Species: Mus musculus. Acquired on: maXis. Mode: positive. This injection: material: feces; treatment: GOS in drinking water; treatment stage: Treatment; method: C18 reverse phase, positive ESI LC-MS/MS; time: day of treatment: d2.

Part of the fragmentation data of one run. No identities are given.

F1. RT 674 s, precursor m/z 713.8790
main peaks, 20-100%: 711.5162	438.3134	711.0262	409.2938	402.2853	447.3203	711.2619	712.1964	371.2628	373.2506	467.3364	491.3542	431.8093	700.5155.

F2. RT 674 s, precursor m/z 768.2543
main peaks, 20-100%: 720.8673	721.2050	721.5422	721.8791	475.3421. other peaks, 0-20%: 389.2730	380.2755	563.4055	591.9341	525.8869	753.5499	554.9071	504.8546	722.2065.

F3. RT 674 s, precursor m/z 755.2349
main peaks, 20-100%: 755.2359. other peaks, 0-20%: 706.5317	706.8669	706.1954	707.1969	424.3045	482.3484	438.3180	496.3647	424.8039	535.3882	477.3381	627.4661	737.5510.

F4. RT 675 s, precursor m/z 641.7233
main peaks, 20-100%: 641.7195. other peaks, 0-20%: 525.3860	163.0054	639.4474	613.9706	467.3535	637.5120	562.4147	282.1937	612.4420	489.3457	561.4081	534.3646	616.2386.

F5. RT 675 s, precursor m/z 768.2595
main peaks, 20-100%: 720.8743	721.5433	721.2120	721.8748	389.2769	446.3174	409.2913	388.2709	475.3395	764.9037	359.2428	679.5075	765.8963	117.1001.

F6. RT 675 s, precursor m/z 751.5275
main peaks, 20-100%: 706.5328	706.2007	706.8652	707.2010. other peaks, 0-20%: 707.5352	424.3007	453.3231	409.7995	540.3886	709.5197	496.3656	419.2898	737.5673	482.3463.

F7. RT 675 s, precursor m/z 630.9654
main peaks, 20-100%: 630.9659	158.9776	402.2945. other peaks, 0-20%: 256.0867	409.8076	569.4160	454.3059	460.3257	562.9023	599.4119	612.9474	117.1004	409.2885	492.2813.

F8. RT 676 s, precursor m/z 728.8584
main peaks, 20-100%: 706.5316	706.1960	706.8629	707.1979. other peaks, 0-20%: 725.8751	707.8622	707.5258	725.5452	725.2036	711.2783	726.2112	726.5386	726.8708	687.5152.

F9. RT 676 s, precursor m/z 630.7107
main peaks, 20-100%: 630.7138	453.3224. other peaks, 0-20%: 447.3218	158.9744	483.8297	454.3076	90.9850	629.1470	567.0636	403.2964	419.4243	351.7510	396.7675	525.3843.

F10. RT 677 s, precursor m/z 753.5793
main peaks, 20-100%: 706.5304	706.1963	706.8668	707.1999. other peaks, 0-20%: 424.2983	438.8147	453.3286	707.5459	750.5521	679.4996	482.3508	511.3687	467.3397	172.1186.

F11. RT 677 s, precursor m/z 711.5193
main peaks, 20-100%: 707.8663	711.5143	708.1979	707.5386	373.2549	467.3427	496.3579	409.3058	525.3873	175.1442	708.5428	431.3082	489.8534. other peaks, 0-20%: 389.2764.

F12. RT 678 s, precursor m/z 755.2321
main peaks, 20-100%: 755.2323. other peaks, 0-20%: 706.5274	706.1960	706.8641	707.1978	707.5280	483.3561	389.2787	477.3304	737.5564	424.2995	467.3471	419.2898	707.8708.

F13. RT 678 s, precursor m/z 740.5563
main peaks, 20-100%: 740.5564. other peaks, 0-20%: 721.2062	720.8723	721.5441	429.3087	460.3318	117.0985	576.4138	409.2865	438.3199	506.3589	87.0501	447.3320	489.3629.

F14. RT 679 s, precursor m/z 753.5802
main peaks, 20-100%: 706.1990	706.5318	706.8652	707.1990. other peaks, 0-20%: 424.2986	707.5350	525.3867	453.3217	679.5118	201.1404	569.4211	540.3905	511.8665	395.2807.

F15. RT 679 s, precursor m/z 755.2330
main peaks, 20-100%: 755.2344. other peaks, 0-20%: 706.5318	706.8635	706.1957	707.1970	482.3487	709.5204	707.5323	737.5491	453.8283	389.2784	424.2967	505.3683	511.3708.

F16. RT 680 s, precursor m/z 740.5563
main peaks, 20-100%: 740.5577. other peaks, 0-20%: 737.2905	409.2915	547.9160	431.3116	721.2056	721.5403	438.8103	373.2667	460.3300	665.4951	607.4453	525.3761	402.2861.

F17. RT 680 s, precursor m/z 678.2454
main peaks, 20-100%: 678.2496. other peaks, 0-20%: 432.3023	676.1640	510.7961	598.4576	424.3057	89.0696	674.7405	158.9739	548.4042	313.9582	630.9501	313.2154	452.7345.

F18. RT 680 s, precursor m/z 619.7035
main peaks, 20-100%: 619.7069. other peaks, 0-20%: 617.4622	124.0079	344.2377	281.1987	175.0436	497.1175	215.1799	495.0142	180.9947	616.4542	157.1127	533.9542	547.3921.

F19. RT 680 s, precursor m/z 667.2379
main peaks, 20-100%: 667.2393. other peaks, 0-20%: 525.3865	527.3797	519.8762	158.9756	569.4050	548.3815	461.8321	426.6620	649.9892	410.7934	449.0197	513.5496	554.3987.

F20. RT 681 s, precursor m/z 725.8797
main peaks, 20-100%: 725.8818	706.1957	706.5325	706.8609	707.1974. other peaks, 0-20%: 722.2054	496.3641	722.5356	679.5156	706.6235	409.2928	711.5184	505.3721	408.2828.

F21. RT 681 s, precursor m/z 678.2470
main peaks, 20-100%: 678.2444. other peaks, 0-20%: 373.2677	676.1762	547.4020	562.4102	591.4183	612.4579	628.9410	426.9662	633.7214	347.0876	223.8244	674.7391	527.3748.

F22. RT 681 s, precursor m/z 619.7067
main peaks, 20-100%: 619.7045. other peaks, 0-20%: 415.1404	558.0460	616.0745	374.2516	468.8311	553.4280	460.3340	403.1133	265.0942	234.1180	157.1352	283.1190	504.8603.

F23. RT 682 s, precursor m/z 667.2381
main peaks, 20-100%: 667.2398. other peaks, 0-20%: 497.3544	599.9337	504.3670	431.2964	548.3990	569.4053	374.2609	432.2984	449.3064	388.2708	433.3034	177.1260	389.2748.

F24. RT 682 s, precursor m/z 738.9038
main peaks, 20-100%: 735.8825	438.3196	460.8282	737.2753	447.3220	735.5507	402.2820	380.2762	373.7633	547.8972	489.3513	313.2216	433.3063	736.7913.

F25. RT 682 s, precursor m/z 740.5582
main peaks, 20-100%: 740.5596. other peaks, 0-20%: 460.3344	737.5450	737.2961	447.3251	431.3069	402.2807	438.3190	736.7922	518.3836	679.5138	467.3449	460.8329	496.3631.

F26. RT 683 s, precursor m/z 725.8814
main peaks, 20-100%: 725.8812. other peaks, 0-20%: 706.1956	706.5310	706.8639	409.2906	496.3633	497.3738	447.3226	707.5496	563.4104	554.4055	467.3418	707.2004	186.1382.

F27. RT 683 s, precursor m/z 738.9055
main peaks, 20-100%: 736.7864	518.8845	389.2744	431.3055	467.3398	447.3239	679.5044	489.3502	737.2950	737.0382	547.3967	735.8793	429.3094	621.4666.

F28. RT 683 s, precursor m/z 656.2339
main peaks, 20-100%: 656.2325. other peaks, 0-20%: 395.2927	490.3463	315.2114	424.3107	482.3428	570.4111	641.9966	90.9814	175.1482	281.1958	449.9814	610.0109	590.9246.

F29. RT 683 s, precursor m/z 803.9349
main peaks, 20-100%: 803.9343. other peaks, 0-20%: 755.2318	754.9006	755.5684	755.8993	375.2719	756.2349	740.8856	725.8954	496.3711	740.5728	504.3689	410.7857	584.4185.

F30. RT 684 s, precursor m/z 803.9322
main peaks, 20-100%: 803.9306. other peaks, 0-20%: 755.5603	755.2297	740.5650	756.2269	755.9050	740.2165	467.3391	555.4008	496.3656	526.8773	391.2602	613.4390	754.8993.

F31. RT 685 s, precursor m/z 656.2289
main peaks, 20-100%: 656.2304. other peaks, 0-20%: 417.2827	380.2592	482.3393	460.3386	374.7568	388.2676	335.2341	231.0765	641.7177	488.3439	336.2286	546.3406	652.7383.

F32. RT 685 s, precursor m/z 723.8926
main peaks, 20-100%: 496.3618	721.8770	438.3117	447.3213	721.2027	721.5392	679.4995	720.8690	467.3389	621.4544	505.3699	409.2926	563.4164	554.4125.

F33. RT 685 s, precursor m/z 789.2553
main peaks, 20-100%: 789.2565	740.5533	740.8884. other peaks, 0-20%: 740.2163	741.2242	741.5645	741.8948	417.3013	554.4015	725.5444	769.5707	373.2785	388.2703	783.9455.

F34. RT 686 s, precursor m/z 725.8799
main peaks, 20-100%: 725.8800. other peaks, 0-20%: 496.3632	438.3180	706.1964	409.2959	447.3219	525.3880	389.2785	706.5352	505.3669	438.8181	467.8395	583.9313	706.8605.

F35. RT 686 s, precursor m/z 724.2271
main peaks, 20-100%: 467.3412	496.3636	505.3677	447.3244	380.2737	438.8179	438.3171	409.2951	186.1346	720.8699	621.4630	389.2784	313.2169	117.0984.

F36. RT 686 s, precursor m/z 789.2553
main peaks, 20-100%: 789.2560	740.5556. other peaks, 0-20%: 740.8862	740.2233	741.5538	117.1024	725.8673	475.3388	223.1591	405.2721	726.5289	424.7910	452.3068	460.3374.

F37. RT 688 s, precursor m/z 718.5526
main peaks, 20-100%: 438.3191	447.3236	380.2732	505.3651	496.3634	389.2778	467.3437	409.7970	157.1139	117.0994	563.4172	525.8868	467.8494	331.2319.

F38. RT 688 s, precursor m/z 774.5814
main peaks, 20-100%: 774.5798	725.8823	726.2142	725.5449	726.5469. other peaks, 0-20%: 754.8904	726.8886	755.2255	361.2441	117.0979	453.8242	770.9134	727.2095	730.8782.

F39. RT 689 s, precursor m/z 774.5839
main peaks, 20-100%: 774.5801	726.2154	725.8830	725.5431. other peaks, 0-20%: 726.5422	726.8724	467.3397	627.4509	727.2149	511.8760	496.3656	754.9037	424.2972	755.5508.

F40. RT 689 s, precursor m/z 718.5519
main peaks, 20-100%: 438.3151	525.3869	389.2779	467.3400	380.2719	447.3224	525.8898	438.8209	409.2957	351.2511	505.3726	496.8675	409.7935	496.3636.

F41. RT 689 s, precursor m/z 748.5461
main peaks, 20-100%: 725.8779	726.2097	725.5416	726.5467	726.8909. other peaks, 0-20%: 706.1865	706.5285	727.0867	718.0447	424.3062	746.2236	725.6840	726.3986	745.2249.

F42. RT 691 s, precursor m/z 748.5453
main peaks, 20-100%: 725.8807	726.2128	725.5421	726.5497. other peaks, 0-20%: 726.8871	745.2213	746.5176	715.2670	704.0223	725.6595	703.7658	706.8648	714.5309	431.8029.

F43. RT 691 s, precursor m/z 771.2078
main peaks, 20-100%: 725.8793	725.5465	726.2141	726.5486. other peaks, 0-20%: 496.3573	157.1147	726.8864	453.3255	186.1341	511.3624	366.2570	505.3566	621.4667	727.2153.

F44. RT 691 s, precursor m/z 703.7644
main peaks, 20-100%: 703.7654	645.4769	701.5196. other peaks, 0-20%: 702.1925	186.1379	374.2635	389.2819	496.8719	518.4048	352.2316	563.4112	467.8635	661.8394	628.4341.

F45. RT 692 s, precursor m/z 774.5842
main peaks, 20-100%: 774.5841	725.8809. other peaks, 0-20%: 726.2144	725.5468	726.5510	727.2290	726.8831	424.3034	496.3671	380.2675	619.4448	453.3291	593.4269	540.3988.

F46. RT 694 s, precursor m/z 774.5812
main peaks, 20-100%: 774.5810. other peaks, 0-20%: 725.8764	726.2175	725.5421	726.5483	726.8837	482.3432	554.4146	366.2566	505.3634	273.2086	482.8451	445.3107	496.3593.

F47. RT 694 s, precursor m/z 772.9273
main peaks, 20-100%: 725.8809	725.5450	726.2121	726.5472. other peaks, 0-20%: 726.8846	467.3345	186.1364	453.3265	482.3510	429.3141	460.3368	727.2123	447.3211	361.2485.

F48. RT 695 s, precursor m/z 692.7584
main peaks, 20-100%: 692.7568. other peaks, 0-20%: 678.2371	417.2978	511.3623	438.3083	322.2943	533.3732	233.8320	490.3464	446.6594	600.4403	678.4857	657.7722	512.8560.

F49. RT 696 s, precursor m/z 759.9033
main peaks, 20-100%: 759.9025. other peaks, 0-20%: 740.2258	740.5485	409.2996	438.3097	740.8928	375.2637	460.8246	737.5546	661.5172	503.3727	496.8710	489.8549	525.8872.

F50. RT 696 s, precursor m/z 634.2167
main peaks, 20-100%: 634.2213	158.9743	475.3189. other peaks, 0-20%: 329.2657	294.9574	525.3813	432.3015	87.0500	470.0044	629.5779	432.8100	108.0919	555.4064	606.4541.

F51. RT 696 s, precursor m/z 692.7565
main peaks, 20-100%: 692.7596. other peaks, 0-20%: 446.8015	410.7762	655.9796	407.2488	657.4879	595.4043	476.3499	445.3319	677.7649	509.0174	285.1826	503.8456	440.6581.

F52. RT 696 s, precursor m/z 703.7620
main peaks, 20-100%: 703.7623	701.5264	511.3736	628.4361	620.9481	534.3760	410.7843	504.0107	682.5089	424.7989	426.9816	544.7802	339.7188	644.4852.

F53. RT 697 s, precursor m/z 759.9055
main peaks, 20-100%: 759.9037. other peaks, 0-20%: 431.3027	740.2172	447.3199	740.8900	117.1013	409.2913	525.3851	402.2887	467.3395	496.3627	554.9092	576.9265	740.5552.

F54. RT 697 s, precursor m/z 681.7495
main peaks, 20-100%: 681.7485. other peaks, 0-20%: 446.3103	645.2160	540.3927	526.8716	645.9653	678.7318	244.1826	497.3623	665.4982	401.9491	511.3922	644.9912	679.2723.

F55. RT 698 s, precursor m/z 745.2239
main peaks, 20-100%: 745.2271	725.5414	725.8781	726.2137	726.5523. other peaks, 0-20%: 741.5582	730.0271	726.8726	117.0963	186.1363	467.3326	741.8923	741.2162	728.5351.

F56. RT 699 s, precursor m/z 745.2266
main peaks, 20-100%: 745.2269	725.8782	725.5443. other peaks, 0-20%: 726.2156	726.5424	741.5568	704.2707	447.3140	331.2324	679.5044	488.3464	741.2288	554.9058	654.7945.

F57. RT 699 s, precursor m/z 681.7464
main peaks, 20-100%: 681.7515. other peaks, 0-20%: 395.2782	345.2251	337.2303	655.4662	133.0917	446.3043	465.3096	482.8441	634.4563	678.2419	678.7443	342.2543	388.7638.

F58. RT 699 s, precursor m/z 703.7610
main peaks, 20-100%: 703.7598	701.5215	547.3928	702.1727. other peaks, 0-20%: 525.3962	591.9214	625.4771	571.4105	539.3444	568.9136	670.7333	454.9853	679.4976	344.7377.

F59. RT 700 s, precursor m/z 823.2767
main peaks, 20-100%: 823.2762	774.5721	775.5838	774.2474	725.8690	774.9098. other peaks, 0-20%: 555.4076	749.0750	726.2842	700.5214	179.1264	175.1444	468.3229	491.3374.

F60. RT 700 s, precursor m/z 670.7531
main peaks, 20-100%: 670.7548. other peaks, 0-20%: 667.4744	461.3310	656.2531	668.4557	482.8668	490.3748	667.2344	445.3323	591.9235	532.3738	668.5107	261.0159	667.7574.

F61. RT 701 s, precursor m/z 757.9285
main peaks, 20-100%: 754.9072	547.4108	380.2659	157.1360	431.8145	460.3377	447.3253	496.8703	409.2972	117.1008	605.4462	518.3875	438.3239	467.8492.

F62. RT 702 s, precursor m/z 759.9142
main peaks, 20-100%: 759.9158. other peaks, 0-20%: 460.8389	467.3439	380.2756	489.3618	554.4116	433.3144	547.4020	525.3971	186.1396	223.8271	179.1356	255.1764	373.2663.

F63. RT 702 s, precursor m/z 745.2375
main peaks, 20-100%: 745.2398. other peaks, 0-20%: 496.3653	725.5620	726.2182	438.3217	525.3964	467.3483	725.8867	447.3271	438.8270	554.4148	186.1385	409.2985	679.5104.

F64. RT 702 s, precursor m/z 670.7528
main peaks, 20-100%: 670.7527. other peaks, 0-20%: 668.4557	667.7498	519.3890	540.4027	555.4120	613.1693	649.2476	446.8375	613.4647	248.1693	463.3400	551.4160	252.2132.

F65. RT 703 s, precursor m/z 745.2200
main peaks, 20-100%: 745.2229. other peaks, 0-20%: 725.5368	438.3092	447.3175	496.3570	389.2736	467.3369	554.3999	725.8849	380.2680	438.8148	505.3626	496.8691	186.1359.

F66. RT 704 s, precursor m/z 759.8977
main peaks, 20-100%: 759.8975. other peaks, 0-20%: 380.2654	431.3102	117.0967	467.3336	496.3577	576.4106	373.2535	380.7717	402.2822	186.1337	491.3377	576.9132	351.2465.

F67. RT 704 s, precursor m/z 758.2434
main peaks, 20-100%: 489.3503	375.2591	117.1005	460.8339	380.7696	186.1328	607.4383	489.8467	433.2971	438.3101	467.3373	737.5441	402.2817	554.4008.

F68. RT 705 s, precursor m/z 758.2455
main peaks, 20-100%: 518.3812	547.4018	489.3491	489.8462	431.3038	409.2927	438.3091	607.4408	438.8189	389.2727	351.2448	460.3299	496.3600	219.1746.

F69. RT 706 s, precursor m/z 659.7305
main peaks, 20-100%: 659.7281. other peaks, 0-20%: 554.9153	277.1934	656.4719	598.4353	229.1507	537.3958	656.7148	409.3039	503.8688	518.3813	642.4534	201.0186	655.5859.

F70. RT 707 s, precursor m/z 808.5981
main peaks, 20-100%: 808.5969	760.2333	759.8974. other peaks, 0-20%: 760.5613	759.5651	760.9042	438.3064	467.3311	108.0973	745.5632	621.4687	512.3967	800.1348	488.3357.

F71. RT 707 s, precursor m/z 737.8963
main peaks, 20-100%: 438.3110	175.1413	467.3431	496.3583	409.2898	525.3816	380.2718	583.4285	554.4072	496.8647	563.4150	389.2741	117.0987	351.2440.

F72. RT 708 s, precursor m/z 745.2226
main peaks, 20-100%: 745.2228. other peaks, 0-20%: 496.3565	438.3143	447.3192	409.2894	525.3730	467.3366	583.4242	438.8192	389.2740	380.2667	525.8826	186.1357	409.7906.

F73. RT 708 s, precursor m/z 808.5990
main peaks, 20-100%: 808.5983	759.8936. other peaks, 0-20%: 759.5644	760.2344	760.5683	438.3119	533.8800	745.5641	115.0790	157.1111	760.8832	446.8105	350.2393	761.2314.

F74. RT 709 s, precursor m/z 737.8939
main peaks, 20-100%: 438.3132	467.3345	438.8123	389.2729	380.2639	554.4028	467.8406	496.3583	409.2931	447.3191	186.1333	351.2452	496.8561	371.2612.

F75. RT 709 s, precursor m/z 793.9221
main peaks, 20-100%: 793.9242	745.2224	744.8863	745.5546	745.8875	746.2272. other peaks, 0-20%: 746.5876	447.3233	746.5494	424.3024	774.5840	496.3548	711.2508	641.4906.

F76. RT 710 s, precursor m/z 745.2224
main peaks, 20-100%: 745.2225. other peaks, 0-20%: 438.3159	467.3370	496.3574	505.3675	563.4177	447.3195	621.4575	554.4094	409.2895	525.3826	496.8588	389.2727	438.8115.

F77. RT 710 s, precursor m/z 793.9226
main peaks, 20-100%: 793.9228	745.5576	745.2230	744.8894. other peaks, 0-20%: 745.8823	746.2282	511.8713	750.5413	745.3877	496.8585	765.8796	554.4044	288.7129	727.0364.

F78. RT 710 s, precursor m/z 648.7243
main peaks, 20-100%: 648.7213. other peaks, 0-20%: 351.2422	327.2430	261.1443	357.7462	174.9594	551.4174	315.0621	387.9353	424.8036	543.6024	558.0760	634.2203	366.7400.

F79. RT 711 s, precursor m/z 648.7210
main peaks, 20-100%: 648.7218. other peaks, 0-20%: 331.2278	343.2347	373.2530	443.1681	371.2328	411.9454	432.2806	532.3826	482.3299	504.3595	540.3903	439.3059	489.8424.

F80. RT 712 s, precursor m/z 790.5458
main peaks, 20-100%: 745.2172	745.5538	744.8820	745.8884. other peaks, 0-20%: 746.2232	746.5740	511.3638	453.3172	438.8157	482.3381	554.4019	337.2246	424.3033	233.1883.

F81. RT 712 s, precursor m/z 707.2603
main peaks, 20-100%: 707.2614	475.3391	642.4666	670.9800	221.0111	431.9583	643.5000	333.2135	359.2549	671.2422	692.9987. other peaks, 0-20%: 380.7671	670.7378	446.8012.

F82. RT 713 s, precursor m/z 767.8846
main peaks, 20-100%: 745.2240	744.8837	745.5480	745.8922. other peaks, 0-20%: 764.2276	764.5565	746.5657	158.9720	746.2405	765.2263	676.4858	438.8154	765.8974	84.9201.

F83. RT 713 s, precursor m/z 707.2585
main peaks, 20-100%: 707.2623	670.7358	692.4819	670.4753	366.7554	548.3817	519.0230	548.4422	554.9187. other peaks, 0-20%: 389.2665	704.9756	664.3840	417.2728	659.9743.

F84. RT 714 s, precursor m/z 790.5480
main peaks, 20-100%: 745.2203	744.8834	745.5536	745.8904	746.2226. other peaks, 0-20%: 540.8821	482.3354	598.9449	467.3312	764.8865	707.4163	255.2154	302.2269	342.2448.

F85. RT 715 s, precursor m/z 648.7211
main peaks, 20-100%: 648.7213. other peaks, 0-20%: 377.2292	374.2514	574.9057	327.2456	475.8385	375.2462	504.3528	526.8611	377.2766	99.0851	334.9545	387.2736	424.2972.

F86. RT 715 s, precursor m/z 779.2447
main peaks, 20-100%: 779.2435. other peaks, 0-20%: 759.8811	554.3948	409.2826	467.3312	505.3683	777.3243	375.2558	775.7092	495.3596	754.9152	247.8504	726.1924	776.8163.

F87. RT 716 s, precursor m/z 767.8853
main peaks, 20-100%: 745.2212	745.5558	744.8848	745.8815	764.5678	764.9011	746.2219	764.2283. other peaks, 0-20%: 765.2501	765.5712	764.4998	764.6453	117.0988	745.6614.

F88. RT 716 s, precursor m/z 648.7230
main peaks, 20-100%: 648.7216. other peaks, 0-20%: 373.2467	417.2872	490.8338	547.8959	374.2567	438.8035	511.3617	525.3806	606.9241	317.2041	468.3234	347.2444	474.0145.

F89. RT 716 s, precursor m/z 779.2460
main peaks, 20-100%: 779.2422. other peaks, 0-20%: 759.8920	547.9174	409.2874	603.4225	108.0931	554.9101	438.3126	496.3548	740.0286	734.8837	748.5491	735.5305	547.3883.

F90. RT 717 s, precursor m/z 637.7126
main peaks, 20-100%: 637.7174. other peaks, 0-20%: 562.4066	163.0089	540.3950	381.7654	159.0031	233.1887	249.1449	373.2599	489.3428	633.4545	554.4185	599.5414	335.7264.

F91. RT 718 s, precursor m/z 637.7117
main peaks, 20-100%: 637.7079	525.3785	226.9632. other peaks, 0-20%: 158.9727	117.0968	496.3710	101.1011	221.0186	345.7272	410.2702	511.3692	230.1581	371.7532	626.1311.
